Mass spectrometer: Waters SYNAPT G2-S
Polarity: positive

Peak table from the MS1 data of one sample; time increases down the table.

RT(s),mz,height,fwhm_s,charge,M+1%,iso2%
1072,740.4613,5.6e2,187,-,-,-
1072,208.1326,5.4e2,91,-,-,-
1072,797.7342,5.0e2,54,-,-,-
1072,318.2799,4.5e2,33,-,-,-
1072,127.0734,3.4e2,44,-,-,-
1075,170.1364,1.2e3,164,-,-,-
1075,277.1904,1.1e3,152,-,-,-
1075,158.1538,9.1e2,177,-,-,-
1075,808.7300,7.1e2,69,-,-,-
1075,789.6240,6.1e2,32,-,-,-
1075,236.1641,5.2e2,98,-,-,-
1075,297.2961,4.8e2,175,-,-,-
1075,835.7510,4.7e2,52,-,-,-
1075,372.2287,3.7e2,25,-,-,-
1079,831.6807,8.4e2,98,-,-,-
1079,537.4854,8.3e2,163,-,-,-
1079,228.1015,7.4e2,246,-,-,-
1079,817.6684,6.8e2,42,-,-,-
1079,207.1488,5.3e2,140,-,-,-
1079,614.4799,5.2e2,205,-,-,-
1079,174.0894,4.4e2,57,-,-,-
1083,822.7424,1.1e3,25,-,-,-
1083,307.2042,9.1e2,49,-,-,-
1083,668.6217,8.8e2,61,-,-,-
1083,584.4708,6.7e2,221,-,-,-
1083,354.2827,6.5e2,164,-,-,-
1083,764.5319,6.0e2,98,-,-,-
1083,441.3231,4.3e2,37,-,-,-
1083,694.1775,3.9e2,29,-,-,-
1087,710.2019,1.1e3,214,-,-,-
1087,668.6128,8.9e2,86,-,-,-
1087,372.0657,6.1e2,29,-,-,-
1087,795.7218,5.9e2,41,-,-,-
1087,281.1864,5.7e2,103,-,-,-
1087,816.6455,5.3e2,41,-,-,-
1087,149.0597,4.6e2,123,-,-,-
1087,272.2573,4.5e2,89,-,-,-
1087,284.0245,4.4e2,94,-,-,-
1087,279.2053,4.4e2,37,-,-,-
1092,328.2095,9.4e2,111,-,-,-
1092,363.3084,8.5e2,246,-,-,-
1092,297.0484,7.8e2,41,-,-,-
1092,251.0460,7.0e2,270,-,-,-
1092,284.2934,6.0e2,54,-,-,-
1092,254.1369,4.1e2,22,-,-,-
1092,154.1230,3.4e2,57,-,-,-
1095,779.1390,1.2e3,29,-,-,-
1095,199.1804,9.4e2,156,-,-,-
1095,495.2636,8.9e2,155,-,-,-
1095,707.1328,8.0e2,41,-,-,-
1095,487.4991,7.7e2,52,-,-,-
1095,195.1220,7.3e2,294,-,-,-
1095,603.5316,7.3e2,160,-,-,-
1095,211.1810,7.1e2,184,-,-,-
1095,407.3354,7.0e2,185,-,-,-
1095,193.1693,6.7e2,78,-,-,-
1095,765.5401,5.2e2,74,-,-,-
1095,373.0614,4.6e2,41,-,-,-
1095,225.1584,4.6e2,69,-,-,-
1095,702.5275,3.9e2,62,-,-,-
1100,696.6479,8.0e2,118,-,-,-
1100,549.4829,7.7e2,138,-,-,-
1100,267.9972,6.5e2,57,-,-,-
1100,292.1907,6.4e2,147,-,-,-
1100,669.6163,6.3e2,115,-,-,-
1100,118.0654,5.4e2,143,-,-,-
1100,503.3024,4.8e2,62,-,-,-
1100,137.1077,4.4e2,54,-,-,-
1100,136.1122,3.6e2,54,-,-,-
1104,325.2090,8.9e2,78,-,-,-
1104,233.0771,8.9e2,78,-,-,-
1104,225.1957,8.1e2,234,-,-,-
1104,220.1692,6.9e2,172,-,-,-
1104,256.2623,6.7e2,29,-,-,-
1104,262.1801,6.0e2,91,-,-,-
1104,794.7248,5.9e2,49,-,-,-
1104,252.1960,5.3e2,50,-,-,-
1104,228.2673,3.8e2,54,-,-,-
1107,665.4603,7.1e2,229,-,-,-
1107,752.6371,6.6e2,163,-,-,-
1107,604.5330,4.8e2,45,-,-,-
1107,239.1755,4.7e2,52,-,-,-
1107,167.1176,4.2e2,94,-,-,-
1107,590.4233,4.1e2,99,-,-,-
1107,288.2894,4.0e2,24,-,-,-
1107,728.5933,3.4e2,54,-,-,-
1112,227.1996,1.1e3,86,-,-,-
1112,185.1648,8.2e2,61,-,-,-
1112,207.1854,7.5e2,212,-,-,-
1112,696.4348,7.0e2,254,-,-,-
1112,441.3167,6.8e2,42,-,-,-
1112,774.5883,5.0e2,29,-,-,-
1112,119.0860,3.9e2,45,-,-,-
1112,222.1492,3.7e2,49,-,-,-
1116,768.7031,5.0e2,49,-,-,-
1120,564.3556,9.3e2,249,-,-,-
1120,399.3562,8.2e2,180,-,-,-
1120,381.2451,7.1e2,37,-,-,-
1120,820.7377,6.3e2,98,-,-,-
1120,284.0477,5.1e2,69,-,-,-
